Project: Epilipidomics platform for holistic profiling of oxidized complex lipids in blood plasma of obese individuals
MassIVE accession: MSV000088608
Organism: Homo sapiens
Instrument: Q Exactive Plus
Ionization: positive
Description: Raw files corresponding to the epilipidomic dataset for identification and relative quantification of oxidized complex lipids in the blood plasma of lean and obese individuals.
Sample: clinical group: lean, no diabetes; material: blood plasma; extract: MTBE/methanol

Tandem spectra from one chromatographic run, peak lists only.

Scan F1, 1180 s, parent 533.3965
['55.019' '100'; '56.022' '10'; '57.071' '13'; '61.012' '2'; '71.086' '6'; '73.029' '12'; '85.102' '2'; '89.006' '50'; '90.010' '3'; '115.022' '26'; '116.025' '5'; '143.016' '63'; '144.019' '17'; '161.026' '3'; '179.107' '3'; '248.140' '4'; '263.164' '40'; '281.174' '7']

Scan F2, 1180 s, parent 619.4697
['58.129' '5'; '67.964' '6'; '71.230' '100'; '97.703' '13'; '97.709' '11'; '143.316' '5'; '220.731' '6'; '246.855' '6'; '326.213' '6']

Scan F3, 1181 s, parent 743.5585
['51.941' '2'; '60.082' '7'; '86.097' '25'; '87.100' '3'; '95.086' '2'; '104.108' '3'; '112.053' '2'; '125.000' '17'; '131.954' '3'; '141.844' '3'; '184.073' '100'; '185.077' '10'; '217.183' '2'; '226.044' '2'; '227.202' '3'; '227.809' '3'; '227.829' '3']

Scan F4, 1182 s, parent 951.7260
['77.083' '32'; '86.097' '100'; '146.981' '87'; '227.200' '63'; '479.084' '49'; '533.626' '41']

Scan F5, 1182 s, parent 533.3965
['55.019' '100'; '56.022' '7'; '57.071' '18'; '71.086' '4'; '73.029' '9'; '89.006' '48'; '90.010' '4'; '115.021' '27'; '116.025' '5'; '143.016' '64'; '144.019' '16'; '161.026' '4'; '176.881' '3'; '179.106' '5'; '248.141' '9'; '263.164' '82'; '281.175' '12'; '464.189' '3']

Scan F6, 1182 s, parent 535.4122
['55.019' '100'; '91.002' '41'; '124.933' '31'; '145.012' '75'; '145.045' '28'; '241.953' '33']

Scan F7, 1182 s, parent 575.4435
['52.972' '81'; '57.071' '100'; '60.056' '92'; '64.966' '79'; '147.890' '99'; '451.317' '94']

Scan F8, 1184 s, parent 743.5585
['52.982' '4'; '53.062' '3'; '54.917' '3'; '60.082' '4'; '86.097' '26'; '87.100' '4'; '125.000' '15'; '184.073' '100'; '185.077' '15'; '198.147' '3'; '227.889' '7'; '277.114' '4'; '291.686' '4'; '716.655' '4']

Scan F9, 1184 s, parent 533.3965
['55.019' '100'; '56.022' '12'; '57.071' '28'; '73.029' '7'; '89.006' '46'; '115.022' '19'; '143.016' '74'; '144.019' '13'; '235.167' '5'; '248.140' '7'; '263.164' '83'; '281.175' '13'; '312.294' '7']

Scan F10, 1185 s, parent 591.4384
['57.071' '69'; '67.055' '73'; '69.071' '79'; '81.071' '100'; '95.086' '88'; '95.935' '55'; '150.135' '62'; '251.963' '60']

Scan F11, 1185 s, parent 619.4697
['53.899' '74'; '77.032' '71'; '227.792' '75'; '241.038' '74'; '406.311' '99'; '482.332' '84'; '603.429' '100']

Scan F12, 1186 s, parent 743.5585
['77.057' '5'; '86.097' '19'; '97.922' '4'; '125.000' '11'; '184.073' '100'; '185.077' '12'; '187.964' '4'; '202.836' '4'; '251.132' '4'; '304.938' '5'; '327.931' '5']

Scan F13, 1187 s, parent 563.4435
['57.071' '59'; '69.071' '52'; '83.086' '54'; '95.086' '50'; '128.132' '46'; '209.117' '94'; '518.462' '100'; '557.233' '43']

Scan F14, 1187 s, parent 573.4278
['52.913' '46'; '81.071' '75'; '83.086' '64'; '95.086' '100'; '150.968' '50'; '213.091' '61']

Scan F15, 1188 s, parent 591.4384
['57.071' '63'; '74.080' '36'; '82.868' '35'; '95.086' '100'; '109.101' '43'; '124.159' '35'; '136.981' '41'; '169.147' '36'; '272.893' '45'; '326.247' '35'; '360.333' '33'; '375.452' '34'; '526.214' '41']

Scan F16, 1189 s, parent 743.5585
['60.082' '10'; '86.097' '24'; '125.000' '14'; '125.123' '6'; '184.073' '100'; '278.886' '6'; '399.010' '6'; '578.903' '6']

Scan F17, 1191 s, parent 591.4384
['56.991' '80'; '67.055' '100'; '187.858' '77'; '193.864' '73'; '257.862' '88']

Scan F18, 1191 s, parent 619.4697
['50.845' '6'; '70.709' '5'; '71.229' '19'; '71.233' '100'; '97.704' '19'; '104.006' '5'; '271.235' '6']

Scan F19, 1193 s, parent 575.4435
['93.867' '80'; '107.085' '100'; '175.116' '87'; '451.529' '99'; '541.644' '95']

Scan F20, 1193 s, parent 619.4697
['147.117' '35'; '251.125' '100'; '278.321' '36'; '330.782' '32'; '458.087' '41'; '464.774' '44']

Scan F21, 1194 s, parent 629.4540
['71.229' '100'; '71.233' '18'; '89.060' '8'; '97.708' '21'; '98.906' '5'; '125.664' '6'; '137.202' '6'; '492.982' '7']

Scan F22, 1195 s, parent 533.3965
['53.030' '13'; '55.019' '54'; '89.006' '29'; '115.021' '25'; '143.016' '33'; '222.745' '14'; '263.164' '100'; '281.175' '18'; '483.914' '14']

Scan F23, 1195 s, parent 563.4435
['57.071' '69'; '69.071' '46'; '81.071' '44'; '95.086' '51'; '160.125' '36'; '209.117' '100'; '280.178' '40'; '471.014' '32']

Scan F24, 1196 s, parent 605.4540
['55.055' '57'; '57.071' '62'; '67.055' '48'; '69.071' '66'; '71.086' '47'; '81.070' '78'; '83.086' '59'; '85.102' '70'; '95.086' '100'; '97.101' '41'; '487.832' '29']

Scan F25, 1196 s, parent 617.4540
['67.055' '41'; '81.070' '30'; '94.054' '27'; '95.086' '40'; '249.110' '100'; '344.920' '27']

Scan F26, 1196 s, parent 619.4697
['82.014' '46'; '182.177' '52'; '251.125' '100'; '548.067' '62'; '565.103' '55']

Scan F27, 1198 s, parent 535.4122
['57.071' '100'; '69.070' '75'; '95.086' '65'; '167.068' '80'; '283.038' '74'; '374.418' '77'; '378.943' '81'; '394.872' '83']

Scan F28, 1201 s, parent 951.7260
['71.086' '40'; '86.097' '100'; '95.086' '51'; '118.898' '40'; '176.895' '40'; '184.072' '55'; '195.083' '38'; '203.821' '40'; '597.295' '50'; '772.140' '49']

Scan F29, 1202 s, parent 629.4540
['57.071' '41'; '96.085' '36'; '113.878' '42'; '157.104' '36'; '278.287' '39'; '373.283' '100']

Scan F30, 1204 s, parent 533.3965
['55.019' '69'; '57.071' '42'; '89.006' '37'; '113.091' '24'; '143.016' '48'; '152.949' '24'; '245.130' '28'; '263.163' '100'; '271.808' '25'; '281.177' '30'; '293.095' '24'; '355.923' '26'; '403.153' '23']

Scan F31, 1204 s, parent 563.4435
['57.071' '100'; '58.933' '44'; '81.071' '51'; '95.086' '78'; '209.116' '79'; '231.133' '44'; '309.737' '48'; '530.693' '48']

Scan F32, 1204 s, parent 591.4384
['57.071' '100'; '80.915' '92'; '204.197' '97'; '223.093' '91'; '326.829' '93'; '532.173' '95']

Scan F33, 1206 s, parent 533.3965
['55.019' '42'; '57.071' '30'; '89.006' '36'; '263.163' '100'; '364.806' '24']

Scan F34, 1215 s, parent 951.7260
['67.055' '53'; '69.034' '37'; '69.071' '27'; '80.998' '27'; '81.070' '45'; '86.097' '100'; '95.086' '77'; '119.848' '26'; '146.982' '79'; '184.073' '33'; '216.944' '28'; '319.228' '33'; '567.396' '35'; '752.621' '34'; '863.639' '82'; '934.661' '40']

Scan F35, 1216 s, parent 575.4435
['67.055' '49'; '69.071' '56'; '71.086' '53'; '81.070' '100'; '95.086' '88'; '147.117' '62'; '161.133' '77'; '230.867' '40'; '266.054' '45'; '353.321' '43']

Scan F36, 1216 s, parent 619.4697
['68.033' '6'; '71.231' '13'; '71.236' '100'; '72.641' '5'; '81.687' '6'; '97.708' '21'; '145.883' '7'; '283.263' '9'; '467.591' '6']

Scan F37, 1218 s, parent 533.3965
['55.019' '49'; '57.071' '47'; '61.986' '33'; '89.006' '41'; '143.017' '51'; '144.019' '38'; '261.223' '34'; '263.164' '100'; '272.881' '37'; '276.221' '33'; '382.787' '39'; '389.824' '42'; '433.157' '52']

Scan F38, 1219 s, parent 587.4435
['57.071' '100'; '296.710' '83'; '482.183' '98'; '579.011' '88']

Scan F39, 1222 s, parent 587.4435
['51.319' '5'; '53.685' '6'; '61.804' '5'; '70.863' '6'; '71.280' '100'; '83.567' '6'; '92.388' '6'; '97.707' '23'; '160.181' '7'; '188.635' '6'; '301.144' '6'; '315.797' '6']

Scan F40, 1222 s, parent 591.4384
['50.895' '56'; '71.086' '100'; '151.098' '70'; '267.121' '72']

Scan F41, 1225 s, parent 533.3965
['55.019' '63'; '57.071' '54'; '89.060' '49'; '93.895' '31'; '94.018' '36'; '128.015' '34'; '136.915' '34'; '154.114' '35'; '263.164' '100'; '450.709' '33']

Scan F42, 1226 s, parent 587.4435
['95.086' '70'; '121.908' '51'; '219.098' '100'; '552.162' '60']

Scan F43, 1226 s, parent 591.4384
['57.071' '92'; '69.991' '70'; '95.086' '100'; '106.888' '94'; '129.975' '85'; '145.869' '73'; '429.873' '91']

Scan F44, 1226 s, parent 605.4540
['69.071' '40'; '73.944' '26'; '81.071' '37'; '83.086' '40'; '95.086' '51'; '97.101' '27'; '111.118' '27'; '186.856' '27'; '237.110' '100'; '443.273' '29'; '536.269' '31'; '587.177' '30']

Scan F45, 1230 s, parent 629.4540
['66.383' '6'; '66.618' '6'; '67.295' '5'; '71.110' '7'; '71.231' '100'; '71.236' '18'; '97.706' '26'; '139.112' '6'; '142.603' '6'; '165.923' '6'; '196.271' '7'; '263.613' '6']

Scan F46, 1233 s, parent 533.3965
['55.019' '51'; '57.071' '39'; '80.988' '34'; '192.079' '37'; '228.288' '41'; '263.163' '100'; '398.690' '40'; '474.729' '36']

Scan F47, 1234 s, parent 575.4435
['57.071' '44'; '69.070' '42'; '81.071' '100'; '175.000' '36'; '207.827' '33'; '220.045' '39'; '462.436' '37']

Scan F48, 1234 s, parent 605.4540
['57.071' '45'; '62.059' '29'; '69.071' '100'; '70.902' '26'; '73.973' '35'; '81.070' '59'; '83.086' '34'; '95.086' '58'; '109.101' '38'; '121.102' '28'; '129.838' '27'; '133.871' '30'; '237.110' '85'; '251.720' '34']

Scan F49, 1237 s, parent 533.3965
['55.019' '71'; '57.071' '58'; '68.971' '51'; '81.977' '51'; '263.165' '100'; '412.677' '56'; '483.751' '55'; '483.824' '54']

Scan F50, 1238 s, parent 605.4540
['61.075' '32'; '69.071' '44'; '83.086' '37'; '237.109' '100'; '380.277' '43'; '432.872' '36']

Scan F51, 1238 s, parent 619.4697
['197.088' '74'; '220.140' '83'; '251.126' '98'; '291.119' '92'; '345.666' '100'; '352.979' '98']

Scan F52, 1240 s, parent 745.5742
['60.082' '5'; '71.074' '2'; '86.097' '29'; '87.100' '3'; '125.000' '16'; '184.073' '100'; '185.077' '8']

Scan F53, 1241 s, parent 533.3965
['55.019' '33'; '56.891' '34'; '57.071' '58'; '69.053' '30'; '73.029' '35'; '123.095' '28'; '262.296' '30'; '263.164' '100']

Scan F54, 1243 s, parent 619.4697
['179.202' '88'; '257.845' '83'; '258.325' '88'; '272.986' '97'; '368.820' '100']

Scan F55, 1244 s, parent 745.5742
['60.082' '6'; '71.074' '3'; '86.097' '27'; '125.000' '16'; '184.073' '100'; '185.077' '9'; '377.227' '4']

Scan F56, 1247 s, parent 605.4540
['57.071' '44'; '69.071' '84'; '81.071' '40'; '83.086' '46'; '92.858' '42'; '109.101' '47'; '237.110' '100'; '332.839' '39'; '377.383' '43'; '393.143' '38']

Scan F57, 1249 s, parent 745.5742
['57.071' '3'; '60.082' '5'; '81.070' '3'; '83.086' '3'; '86.097' '29'; '95.086' '4'; '98.985' '2'; '104.107' '2'; '125.000' '15'; '158.915' '2'; '184.073' '100'; '185.077' '10'; '376.217' '6'; '377.226' '10'; '662.113' '2'; '745.572' '4']

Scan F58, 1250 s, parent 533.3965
['55.019' '77'; '61.059' '46'; '88.037' '52'; '114.987' '54'; '150.063' '52'; '263.163' '100'; '384.068' '55'; '480.330' '52']

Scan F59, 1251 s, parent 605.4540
['57.071' '63'; '69.071' '86'; '237.111' '100'; '278.883' '46'; '327.309' '69'; '356.123' '55']

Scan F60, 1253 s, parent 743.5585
['57.071' '4'; '69.071' '4'; '81.070' '3'; '95.086' '5'; '109.101' '2'; '147.117' '4'; '149.133' '3'; '161.132' '3'; '179.068' '2'; '189.097' '2'; '231.849' '3'; '276.896' '2'; '357.205' '12'; '365.870' '2'; '375.214' '100'; '381.062' '2'; '403.146' '2'; '743.558' '17']

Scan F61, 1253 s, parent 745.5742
['54.066' '4'; '57.024' '5'; '57.071' '4'; '60.082' '5'; '84.068' '4'; '86.097' '28'; '125.000' '14'; '184.073' '100'; '185.077' '9'; '227.737' '6'; '255.997' '4'; '330.792' '4'; '359.220' '5'; '375.213' '6'; '376.217' '11'; '377.228' '22'; '521.277' '4'; '745.565' '7']

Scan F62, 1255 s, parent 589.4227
['70.884' '18'; '193.013' '100'; '221.114' '24'; '223.007' '17'; '319.154' '46']

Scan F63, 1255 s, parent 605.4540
['57.071' '42'; '69.071' '45'; '97.101' '32'; '137.930' '37'; '137.942' '36'; '232.180' '33'; '237.110' '100'; '246.038' '41'; '460.146' '36']

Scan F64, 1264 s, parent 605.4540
['57.071' '63'; '69.070' '30'; '85.102' '31'; '109.101' '37'; '141.046' '32'; '219.174' '36'; '471.130' '32'; '517.462' '100']

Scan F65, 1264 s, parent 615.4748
['69.070' '90'; '78.986' '74'; '89.060' '100'; '270.170' '69'; '336.058' '80']

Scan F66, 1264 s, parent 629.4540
['86.097' '75'; '169.978' '75'; '236.922' '73'; '243.755' '75'; '330.802' '100'; '471.133' '77'; '487.262' '74'; '625.673' '82']

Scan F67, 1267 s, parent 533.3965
['57.071' '74'; '58.043' '46'; '150.063' '45'; '163.112' '73'; '164.115' '67'; '263.164' '100']

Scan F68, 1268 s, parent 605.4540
['57.071' '48'; '61.956' '20'; '69.071' '29'; '71.086' '36'; '75.972' '20'; '89.061' '21'; '93.071' '26'; '102.122' '20'; '152.846' '20'; '237.109' '40'; '498.828' '22'; '517.463' '100']

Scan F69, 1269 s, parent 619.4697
['67.055' '76'; '69.071' '100'; '73.023' '50'; '81.070' '57'; '83.086' '44'; '95.086' '63'; '179.088' '41'; '210.991' '53']

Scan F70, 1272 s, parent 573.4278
['62.926' '85'; '69.987' '69'; '71.086' '100'; '87.088' '74'; '88.969' '69'; '372.695' '69']

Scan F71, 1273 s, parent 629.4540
['51.360' '5'; '66.672' '5'; '71.233' '100'; '97.703' '10'; '97.709' '11'; '118.408' '6'; '149.947' '6'; '232.999' '6'; '379.765' '6'; '403.606' '5']

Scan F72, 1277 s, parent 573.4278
['61.022' '96'; '95.086' '100'; '158.819' '96'; '313.095' '81'; '315.722' '84']

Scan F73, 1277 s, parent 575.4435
['57.071' '100'; '81.071' '92'; '83.086' '51'; '93.070' '45'; '95.086' '50'; '97.101' '42'; '380.776' '48'; '530.933' '55']

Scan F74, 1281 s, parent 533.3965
['57.071' '100'; '89.060' '15'; '179.106' '38'; '222.202' '15'; '233.137' '16'; '263.163' '18'; '340.774' '15'; '395.756' '15']
